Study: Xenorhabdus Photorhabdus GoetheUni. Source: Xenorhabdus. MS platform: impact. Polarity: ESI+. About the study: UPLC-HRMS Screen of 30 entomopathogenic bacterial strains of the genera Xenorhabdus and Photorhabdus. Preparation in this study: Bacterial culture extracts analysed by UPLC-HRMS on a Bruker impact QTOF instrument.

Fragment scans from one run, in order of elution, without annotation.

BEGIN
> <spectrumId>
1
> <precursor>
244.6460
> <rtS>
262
# m/z (Th) | norm. int.
98.059 | 14
103.053 | 7
105.068 | 5
120.079 | 100
121.083 | 8
125.070 | 3
126.076 | 3
131.048 | 6
148.075 | 7
153.064 | 9
154.072 | 94
155.076 | 10
172.112 | 18
173.116 | 2
189.138 | 3
217.133 | 26
218.137 | 4
END

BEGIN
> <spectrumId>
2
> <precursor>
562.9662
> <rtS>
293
# m/z (Th) | norm. int.
201.124 | 16
211.143 | 18
212.103 | 17
244.129 | 36
245.128 | 15
316.187 | 56
317.190 | 14
328.223 | 23
437.203 | 13
446.766 | 96
447.268 | 52
453.773 | 34
454.278 | 20
525.277 | 38
525.777 | 28
560.308 | 100
560.822 | 27
561.315 | 45
END

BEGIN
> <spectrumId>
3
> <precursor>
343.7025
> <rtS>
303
# m/z (Th) | norm. int.
112.085 | 15
120.079 | 9
127.085 | 5
142.096 | 30
155.080 | 7
156.094 | 13
157.108 | 9
169.108 | 14
183.149 | 5
186.135 | 6
197.103 | 12
214.129 | 45
215.132 | 4
217.133 | 6
229.154 | 100
230.158 | 11
278.155 | 4
311.182 | 13
END

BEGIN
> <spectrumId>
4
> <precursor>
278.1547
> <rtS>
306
# m/z (Th) | norm. int.
98.057 | 9
103.053 | 10
120.079 | 100
121.081 | 6
135.108 | 11
141.101 | 6
144.079 | 18
166.086 | 16
167.118 | 6
171.149 | 34
175.085 | 6
182.118 | 13
197.127 | 6
199.145 | 22
200.141 | 7
228.135 | 9
231.113 | 53
263.138 | 9
END

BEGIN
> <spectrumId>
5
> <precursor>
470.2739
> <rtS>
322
# m/z (Th) | norm. int.
116.069 | 5
127.085 | 4
155.081 | 6
183.149 | 3
215.139 | 3
217.133 | 4
229.154 | 100
230.157 | 10
235.180 | 6
342.204 | 10
342.706 | 3
356.200 | 5
404.727 | 21
405.228 | 8
410.253 | 3
437.285 | 5
455.298 | 17
470.274 | 46
END

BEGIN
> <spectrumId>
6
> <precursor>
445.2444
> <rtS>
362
# m/z (Th) | norm. int.
127.085 | 7
136.074 | 100
155.080 | 20
217.133 | 25
229.154 | 100
230.158 | 12
235.144 | 94
236.147 | 12
245.128 | 36
263.139 | 48
264.143 | 8
286.176 | 26
314.178 | 12
360.191 | 7
383.229 | 83
384.230 | 14
399.202 | 41
400.204 | 8
END

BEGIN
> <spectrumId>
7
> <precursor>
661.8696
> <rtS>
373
# m/z (Th) | norm. int.
101.069 | 6
229.153 | 6
230.114 | 4
244.128 | 3
245.113 | 100
246.117 | 11
298.176 | 3
345.712 | 3
373.170 | 3
383.228 | 4
397.242 | 6
455.265 | 4
475.788 | 3
496.312 | 13
497.315 | 3
583.323 | 10
584.325 | 3
661.873 | 5
END

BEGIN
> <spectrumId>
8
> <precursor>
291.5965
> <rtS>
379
# m/z (Th) | norm. int.
100.020 | 6
105.068 | 17
117.068 | 6
120.043 | 7
126.036 | 5
137.005 | 4
142.030 | 5
143.072 | 7
144.080 | 100
145.083 | 11
149.106 | 23
150.036 | 10
150.108 | 5
165.048 | 5
173.071 | 4
184.024 | 6
190.032 | 46
191.036 | 8
END

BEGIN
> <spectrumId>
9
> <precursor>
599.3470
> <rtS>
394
# m/z (Th) | norm. int.
116.069 | 65
120.080 | 22
129.098 | 14
183.149 | 25
211.144 | 25
215.138 | 20
229.155 | 100
230.116 | 15
230.157 | 14
243.136 | 13
245.133 | 15
261.162 | 18
263.139 | 16
326.206 | 21
356.224 | 14
360.191 | 24
383.226 | 13
473.275 | 22
END

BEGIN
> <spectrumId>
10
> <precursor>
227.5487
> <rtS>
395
# m/z (Th) | norm. int.
95.058 | 27
99.012 | 8
100.020 | 6
101.004 | 16
114.036 | 29
120.043 | 38
142.032 | 7
165.050 | 14
173.070 | 12
178.032 | 25
179.038 | 6
180.047 | 6
183.058 | 21
190.032 | 100
191.037 | 11
196.042 | 9
199.036 | 7
217.047 | 7
END

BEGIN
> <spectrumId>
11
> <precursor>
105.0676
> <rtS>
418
# m/z (Th) | norm. int.
95.047 | 66
96.053 | 22
103.053 | 100
105.066 | 32
END

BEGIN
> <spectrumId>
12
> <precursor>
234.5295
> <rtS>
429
# m/z (Th) | norm. int.
95.058 | 100
96.065 | 10
104.981 | 46
112.018 | 10
113.068 | 11
120.043 | 32
130.039 | 9
132.977 | 17
133.073 | 10
150.036 | 17
151.086 | 12
178.031 | 97
179.037 | 20
183.058 | 12
190.032 | 87
191.037 | 22
223.012 | 9
224.018 | 12
END

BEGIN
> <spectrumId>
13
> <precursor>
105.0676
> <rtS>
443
# m/z (Th) | norm. int.
95.047 | 34
96.049 | 21
102.046 | 23
103.053 | 88
105.068 | 100
END

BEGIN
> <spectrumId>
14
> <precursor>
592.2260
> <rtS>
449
# m/z (Th) | norm. int.
129.101 | 4
133.084 | 5
147.109 | 6
190.032 | 10
226.152 | 4
244.165 | 41
245.114 | 5
245.168 | 7
284.084 | 4
295.056 | 26
296.060 | 7
539.714 | 4
547.112 | 4
583.221 | 33
583.723 | 20
584.222 | 14
584.721 | 6
592.227 | 100
END

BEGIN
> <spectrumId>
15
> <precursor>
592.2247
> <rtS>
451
# m/z (Th) | norm. int.
129.101 | 4
147.112 | 3
190.032 | 9
226.155 | 3
244.165 | 31
245.168 | 4
295.057 | 22
296.060 | 4
402.114 | 2
488.285 | 3
539.712 | 3
547.113 | 3
583.221 | 32
583.722 | 21
584.221 | 12
584.721 | 6
585.221 | 3
592.226 | 100
END

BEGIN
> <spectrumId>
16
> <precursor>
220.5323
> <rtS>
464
# m/z (Th) | norm. int.
95.056 | 21
103.051 | 26
105.032 | 22
105.068 | 100
109.987 | 20
113.962 | 21
117.057 | 23
121.064 | 48
127.977 | 21
143.070 | 23
144.078 | 61
149.022 | 90
165.054 | 27
178.029 | 23
179.039 | 21
190.030 | 32
199.040 | 20
199.084 | 25
END

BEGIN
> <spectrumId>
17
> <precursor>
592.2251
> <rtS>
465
# m/z (Th) | norm. int.
133.084 | 5
147.112 | 5
153.100 | 4
177.112 | 5
190.033 | 12
226.156 | 6
244.165 | 40
245.167 | 4
271.074 | 4
295.056 | 32
297.054 | 5
488.287 | 4
547.114 | 4
583.222 | 30
583.724 | 22
584.220 | 14
584.720 | 7
592.227 | 100
END

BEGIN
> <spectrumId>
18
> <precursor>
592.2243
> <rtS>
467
# m/z (Th) | norm. int.
124.080 | 8
129.100 | 4
131.088 | 4
133.085 | 9
146.092 | 6
147.110 | 5
153.100 | 4
177.112 | 8
190.033 | 5
197.126 | 4
244.165 | 21
295.056 | 20
296.059 | 4
583.220 | 30
583.722 | 22
584.225 | 14
590.208 | 4
592.226 | 100
END

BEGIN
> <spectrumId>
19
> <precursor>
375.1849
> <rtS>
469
# m/z (Th) | norm. int.
117.068 | 3
143.072 | 2
144.080 | 100
145.083 | 11
232.111 | 29
233.115 | 5
375.185 | 11
END

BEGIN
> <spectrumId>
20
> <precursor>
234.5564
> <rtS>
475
# m/z (Th) | norm. int.
95.058 | 18
99.012 | 12
100.019 | 12
101.004 | 11
112.020 | 10
113.027 | 6
114.035 | 20
120.043 | 53
137.004 | 7
142.032 | 7
161.071 | 9
165.048 | 12
173.071 | 19
178.032 | 20
180.047 | 7
183.059 | 15
190.032 | 100
191.036 | 10
END

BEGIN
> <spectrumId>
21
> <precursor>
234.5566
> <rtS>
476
# m/z (Th) | norm. int.
95.059 | 29
100.020 | 7
101.004 | 34
114.036 | 24
120.043 | 25
133.030 | 6
142.031 | 8
161.071 | 6
165.048 | 12
173.071 | 13
178.032 | 16
180.048 | 8
183.059 | 26
190.032 | 100
191.035 | 14
192.029 | 7
196.043 | 7
217.045 | 5
END

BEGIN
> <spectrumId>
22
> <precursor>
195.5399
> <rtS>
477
# m/z (Th) | norm. int.
97.029 | 5
103.053 | 7
105.068 | 100
106.072 | 12
107.048 | 14
108.952 | 5
112.018 | 6
117.933 | 10
118.941 | 9
122.081 | 8
124.110 | 6
124.965 | 13
130.066 | 8
136.019 | 5
139.971 | 7
153.065 | 6
154.074 | 21
167.068 | 6
END

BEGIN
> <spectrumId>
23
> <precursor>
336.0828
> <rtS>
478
# m/z (Th) | norm. int.
95.049 | 2
103.052 | 10
105.068 | 100
106.072 | 11
144.079 | 3
190.032 | 4
232.111 | 8
END

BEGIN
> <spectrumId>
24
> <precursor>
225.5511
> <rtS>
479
# m/z (Th) | norm. int.
95.048 | 33
97.966 | 32
102.947 | 32
114.972 | 27
115.085 | 45
117.933 | 36
119.048 | 46
120.044 | 37
121.063 | 84
124.965 | 43
141.931 | 28
145.929 | 31
149.022 | 41
150.037 | 52
163.939 | 55
165.055 | 100
177.072 | 28
178.031 | 39
END

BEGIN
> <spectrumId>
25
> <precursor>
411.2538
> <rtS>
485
# m/z (Th) | norm. int.
105.032 | 3
105.067 | 3
116.072 | 3
117.068 | 3
125.106 | 50
126.107 | 2
140.143 | 3
144.079 | 100
145.083 | 13
266.128 | 4
268.181 | 36
269.183 | 8
411.254 | 76
END

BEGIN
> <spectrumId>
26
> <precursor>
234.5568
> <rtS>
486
# m/z (Th) | norm. int.
95.058 | 26
99.012 | 11
100.018 | 7
101.003 | 16
113.026 | 7
114.036 | 13
120.043 | 46
130.038 | 5
161.070 | 6
163.021 | 5
165.048 | 13
173.072 | 11
178.031 | 25
180.048 | 8
183.058 | 11
190.031 | 100
191.035 | 12
192.029 | 6
END

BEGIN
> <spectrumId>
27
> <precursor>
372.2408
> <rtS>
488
# m/z (Th) | norm. int.
105.070 | 14
113.959 | 5
115.053 | 6
117.054 | 5
117.067 | 4
120.083 | 5
127.085 | 5
144.079 | 100
145.081 | 7
146.089 | 4
173.072 | 5
213.074 | 5
229.169 | 75
230.170 | 14
240.013 | 5
295.058 | 8
341.261 | 5
372.244 | 65
END

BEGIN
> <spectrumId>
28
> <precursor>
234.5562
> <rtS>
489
# m/z (Th) | norm. int.
95.058 | 36
100.019 | 8
101.004 | 36
105.068 | 7
114.036 | 16
120.043 | 22
137.004 | 6
165.048 | 11
173.071 | 12
178.032 | 15
179.039 | 7
180.048 | 13
183.058 | 25
190.032 | 100
191.034 | 12
196.042 | 6
199.035 | 9
217.046 | 8
END

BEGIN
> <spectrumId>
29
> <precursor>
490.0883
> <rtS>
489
# m/z (Th) | norm. int.
102.066 | 6
124.079 | 5
131.086 | 4
133.086 | 10
144.079 | 8
146.092 | 4
153.101 | 3
175.086 | 2
180.102 | 2
190.031 | 6
191.034 | 3
196.040 | 4
246.001 | 4
295.053 | 3
317.039 | 100
318.042 | 18
319.036 | 11
490.089 | 24
END

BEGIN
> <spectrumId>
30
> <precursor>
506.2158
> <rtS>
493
# m/z (Th) | norm. int.
102.066 | 7
109.073 | 7
116.069 | 36
124.080 | 10
133.085 | 16
177.112 | 8
183.149 | 12
211.143 | 17
287.073 | 9
295.057 | 11
326.207 | 10
344.117 | 7
392.143 | 21
434.687 | 14
448.684 | 47
449.186 | 15
449.682 | 11
506.216 | 100
END

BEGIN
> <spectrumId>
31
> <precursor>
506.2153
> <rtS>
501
# m/z (Th) | norm. int.
116.069 | 100
124.080 | 24
133.085 | 48
183.149 | 66
190.030 | 43
210.070 | 19
211.145 | 38
229.153 | 27
251.096 | 33
264.071 | 29
273.076 | 51
287.073 | 19
295.057 | 50
392.144 | 43
448.685 | 55
449.186 | 34
449.685 | 22
506.217 | 32
END

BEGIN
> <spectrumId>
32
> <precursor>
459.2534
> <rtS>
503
# m/z (Th) | norm. int.
110.069 | 2
115.054 | 2
117.068 | 2
120.081 | 3
133.084 | 5
143.072 | 5
144.080 | 92
145.083 | 9
168.067 | 2
173.107 | 53
174.110 | 7
190.034 | 3
199.122 | 3
314.040 | 3
316.181 | 64
317.185 | 13
446.062 | 3
459.253 | 100
END

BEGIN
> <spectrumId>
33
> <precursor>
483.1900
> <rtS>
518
# m/z (Th) | norm. int.
103.071 | 5
109.074 | 8
120.078 | 12
124.079 | 17
133.084 | 18
153.100 | 9
177.112 | 12
190.032 | 14
199.054 | 6
229.154 | 100
230.158 | 14
295.057 | 22
296.051 | 7
296.105 | 5
297.053 | 5
303.061 | 5
355.117 | 5
475.093 | 15
END

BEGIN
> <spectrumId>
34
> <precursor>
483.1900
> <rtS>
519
# m/z (Th) | norm. int.
102.066 | 9
109.074 | 5
120.079 | 8
124.079 | 6
133.085 | 11
146.093 | 5
153.102 | 5
177.112 | 8
178.033 | 4
190.032 | 16
217.131 | 4
229.154 | 100
230.156 | 5
295.057 | 20
296.055 | 5
303.060 | 7
390.076 | 8
475.093 | 14
END

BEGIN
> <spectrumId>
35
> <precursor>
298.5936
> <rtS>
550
# m/z (Th) | norm. int.
114.036 | 4
115.053 | 4
117.068 | 8
120.043 | 7
126.036 | 2
139.030 | 3
143.072 | 11
144.079 | 100
145.083 | 11
155.059 | 3
173.071 | 3
178.032 | 4
180.047 | 2
190.032 | 18
191.036 | 3
256.057 | 3
295.056 | 4
END

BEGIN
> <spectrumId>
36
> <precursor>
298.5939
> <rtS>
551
# m/z (Th) | norm. int.
117.068 | 3
143.072 | 2
144.079 | 100
145.083 | 11
180.048 | 2
190.032 | 15
191.035 | 2
256.057 | 7
295.057 | 8
END

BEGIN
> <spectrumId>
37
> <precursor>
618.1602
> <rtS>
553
# m/z (Th) | norm. int.
102.066 | 9
103.074 | 8
109.074 | 9
124.079 | 8
129.089 | 6
131.087 | 8
133.084 | 33
146.093 | 5
147.099 | 7
175.114 | 4
177.112 | 11
278.124 | 4
317.038 | 100
318.043 | 10
319.037 | 7
324.114 | 100
325.116 | 16
618.164 | 36
END

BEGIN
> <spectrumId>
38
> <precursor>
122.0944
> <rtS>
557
# m/z (Th) | norm. int.
95.876 | 6
99.003 | 10
99.947 | 100
100.948 | 44
102.941 | 32
105.066 | 40
106.934 | 24
109.942 | 58
117.067 | 14
120.052 | 9
END

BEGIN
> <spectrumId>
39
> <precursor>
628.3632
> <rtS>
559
# m/z (Th) | norm. int.
101.058 | 20
102.066 | 32
103.073 | 20
109.074 | 27
116.081 | 14
124.080 | 28
129.089 | 22
131.086 | 25
133.085 | 100
138.096 | 12
146.092 | 19
147.099 | 19
160.109 | 12
173.116 | 13
177.112 | 44
191.125 | 13
204.138 | 12
582.360 | 22
END

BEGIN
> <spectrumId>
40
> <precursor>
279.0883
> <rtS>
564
# m/z (Th) | norm. int.
95.059 | 12
103.052 | 3
105.068 | 100
106.072 | 8
114.036 | 9
120.043 | 7
142.031 | 4
148.074 | 13
165.048 | 4
173.070 | 6
178.032 | 5
183.059 | 8
190.032 | 57
191.035 | 8
222.094 | 17
263.121 | 8
270.084 | 4
279.089 | 4
END

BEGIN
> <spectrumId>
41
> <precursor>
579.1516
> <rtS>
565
# m/z (Th) | norm. int.
109.073 | 2
124.080 | 3
131.087 | 3
133.085 | 6
147.100 | 3
177.111 | 2
285.103 | 29
286.105 | 5
287.101 | 2
317.038 | 100
318.041 | 12
319.034 | 8
579.153 | 23
END

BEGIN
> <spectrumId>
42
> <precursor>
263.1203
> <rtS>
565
# m/z (Th) | norm. int.
95.080 | 16
98.066 | 19
100.019 | 30
105.068 | 100
106.071 | 29
112.969 | 19
114.099 | 16
129.067 | 16
135.111 | 16
136.076 | 41
143.084 | 18
145.962 | 21
164.832 | 18
169.075 | 16
211.034 | 23
222.088 | 22
248.200 | 24
261.131 | 30
END

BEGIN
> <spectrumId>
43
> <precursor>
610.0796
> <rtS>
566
# m/z (Th) | norm. int.
101.059 | 15
102.066 | 27
103.073 | 20
109.073 | 26
124.080 | 15
131.086 | 23
133.085 | 50
138.095 | 17
147.100 | 15
153.100 | 16
177.112 | 34
263.120 | 14
301.980 | 66
302.986 | 19
319.975 | 23
347.969 | 20
432.049 | 26
610.081 | 100
END

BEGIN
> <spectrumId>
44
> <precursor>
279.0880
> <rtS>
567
# m/z (Th) | norm. int.
95.059 | 10
100.020 | 4
103.052 | 6
105.068 | 100
106.072 | 9
114.036 | 10
120.043 | 11
142.032 | 4
148.075 | 7
161.071 | 3
165.047 | 4
173.070 | 10
178.032 | 4
183.058 | 8
184.024 | 3
190.032 | 59
191.036 | 8
222.094 | 5
END

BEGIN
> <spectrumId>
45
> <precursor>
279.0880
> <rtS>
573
# m/z (Th) | norm. int.
95.058 | 9
101.004 | 3
105.068 | 100
106.071 | 7
114.035 | 8
120.042 | 7
148.075 | 13
173.070 | 5
178.032 | 4
180.048 | 4
183.058 | 7
190.032 | 48
191.036 | 5
222.094 | 20
256.057 | 4
263.122 | 7
270.083 | 4
279.089 | 5
END

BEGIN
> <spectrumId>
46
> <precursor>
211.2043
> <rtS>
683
# m/z (Th) | norm. int.
97.075 | 22
98.058 | 100
98.973 | 20
110.061 | 19
112.988 | 19
114.090 | 25
118.066 | 22
119.057 | 36
120.079 | 32
121.062 | 18
127.084 | 23
131.000 | 38
138.124 | 20
149.058 | 25
152.063 | 25
153.066 | 33
154.072 | 35
166.052 | 29
END

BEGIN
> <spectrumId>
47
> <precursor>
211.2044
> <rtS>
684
# m/z (Th) | norm. int.
95.084 | 100
98.057 | 88
106.072 | 27
114.043 | 27
114.092 | 26
114.960 | 34
119.058 | 59
120.043 | 34
120.079 | 38
127.086 | 47
131.000 | 52
132.003 | 30
135.041 | 28
138.130 | 41
154.075 | 41
169.075 | 30
171.100 | 28
178.033 | 47
END

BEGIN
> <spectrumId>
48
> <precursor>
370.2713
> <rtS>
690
# m/z (Th) | norm. int.
95.083 | 4
102.089 | 2
109.099 | 2
144.077 | 2
153.069 | 2
184.891 | 6
185.081 | 4
186.086 | 2
283.262 | 100
284.265 | 16
329.236 | 2
370.271 | 82
END

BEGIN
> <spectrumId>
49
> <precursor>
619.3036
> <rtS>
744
# m/z (Th) | norm. int.
115.075 | 1
119.084 | 11
120.088 | 4
133.063 | 1
157.067 | 1
216.922 | 1
218.923 | 1
311.167 | 1
313.166 | 1
329.183 | 1
337.309 | 1
485.230 | 1
486.233 | 1
580.318 | 1
601.294 | 7
602.298 | 3
603.302 | 1
619.305 | 100
END

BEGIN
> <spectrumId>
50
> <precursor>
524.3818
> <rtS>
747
# m/z (Th) | norm. int.
129.988 | 6
133.083 | 6
140.065 | 8
141.114 | 30
142.113 | 10
239.234 | 8
240.129 | 27
241.128 | 8
313.273 | 7
327.202 | 9
358.246 | 27
359.244 | 100
359.745 | 44
360.243 | 38
360.744 | 25
361.243 | 13
477.172 | 7
479.247 | 8
END

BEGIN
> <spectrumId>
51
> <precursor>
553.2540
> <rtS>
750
# m/z (Th) | norm. int.
107.083 | 1
107.965 | 1
119.084 | 35
120.087 | 15
121.091 | 1
129.055 | 1
129.988 | 1
133.064 | 4
134.066 | 3
135.079 | 3
226.950 | 1
263.127 | 5
264.129 | 3
398.203 | 1
419.179 | 3
532.277 | 2
533.279 | 3
553.255 | 100
END

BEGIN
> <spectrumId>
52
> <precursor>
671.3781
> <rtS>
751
# m/z (Th) | norm. int.
98.069 | 4
112.085 | 21
119.084 | 18
141.112 | 100
142.113 | 6
263.129 | 4
267.123 | 6
323.185 | 8
531.275 | 12
532.277 | 5
545.311 | 2
601.323 | 3
END

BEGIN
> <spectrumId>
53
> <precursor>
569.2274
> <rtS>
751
# m/z (Th) | norm. int.
97.100 | 16
113.131 | 12
132.984 | 21
133.084 | 12
142.056 | 11
158.962 | 22
177.112 | 16
226.950 | 28
250.250 | 11
252.261 | 12
265.271 | 21
301.204 | 21
371.228 | 12
372.228 | 19
399.309 | 13
447.165 | 15
477.175 | 14
569.229 | 100
END

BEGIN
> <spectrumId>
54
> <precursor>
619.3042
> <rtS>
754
# m/z (Th) | norm. int.
119.084 | 15
120.087 | 7
133.063 | 1
134.067 | 1
147.081 | 1
163.078 | 1
171.104 | 1
279.138 | 1
300.912 | 1
353.263 | 1
437.193 | 1
486.235 | 1
598.325 | 1
601.288 | 1
602.296 | 1
619.306 | 100
END

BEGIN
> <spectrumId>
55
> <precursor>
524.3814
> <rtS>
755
# m/z (Th) | norm. int.
95.084 | 11
97.099 | 10
109.100 | 11
239.237 | 53
240.129 | 16
240.240 | 11
241.021 | 11
313.273 | 68
314.277 | 18
358.245 | 17
359.244 | 100
359.747 | 47
360.245 | 47
360.744 | 23
387.204 | 14
405.215 | 18
461.242 | 10
479.250 | 27
END

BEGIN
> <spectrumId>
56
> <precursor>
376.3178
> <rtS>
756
# m/z (Th) | norm. int.
95.083 | 18
97.064 | 9
105.067 | 24
109.098 | 9
123.114 | 9
148.075 | 15
148.953 | 9
164.985 | 14
184.986 | 8
195.121 | 9
208.996 | 9
239.235 | 11
241.018 | 18
310.169 | 9
313.275 | 9
314.173 | 10
314.278 | 10
376.316 | 100
END

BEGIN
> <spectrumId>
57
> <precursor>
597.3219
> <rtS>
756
# m/z (Th) | norm. int.
102.064 | 16
112.049 | 18
112.124 | 23
113.130 | 18
117.089 | 16
119.085 | 100
129.984 | 16
133.085 | 44
171.150 | 17
270.276 | 93
271.283 | 20
311.187 | 17
313.278 | 28
377.758 | 22
433.082 | 17
436.663 | 16
579.538 | 18
595.485 | 17
END

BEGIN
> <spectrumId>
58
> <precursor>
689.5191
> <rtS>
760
# m/z (Th) | norm. int.
226.951 | 15
239.235 | 14
295.118 | 10
313.273 | 17
331.282 | 7
353.265 | 86
354.269 | 100
355.272 | 60
356.272 | 9
358.243 | 5
359.245 | 47
359.746 | 20
360.243 | 18
360.742 | 8
524.383 | 17
524.883 | 8
525.383 | 8
525.882 | 6
END

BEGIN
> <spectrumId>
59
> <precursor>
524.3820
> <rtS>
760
# m/z (Th) | norm. int.
133.082 | 16
141.112 | 21
239.236 | 45
240.239 | 12
313.275 | 72
327.201 | 23
354.268 | 12
358.242 | 17
358.747 | 22
359.245 | 100
359.745 | 44
360.245 | 43
360.743 | 28
387.207 | 12
403.210 | 12
405.214 | 19
423.218 | 11
479.253 | 12
END

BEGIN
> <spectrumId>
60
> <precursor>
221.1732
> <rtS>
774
# m/z (Th) | norm. int.
95.047 | 24
95.083 | 100
96.937 | 52
97.063 | 32
97.944 | 18
103.054 | 19
105.066 | 35
109.064 | 14
113.940 | 34
117.070 | 26
121.063 | 15
121.099 | 51
131.087 | 27
137.961 | 19
141.934 | 16
147.117 | 17
168.097 | 21
173.127 | 16
END
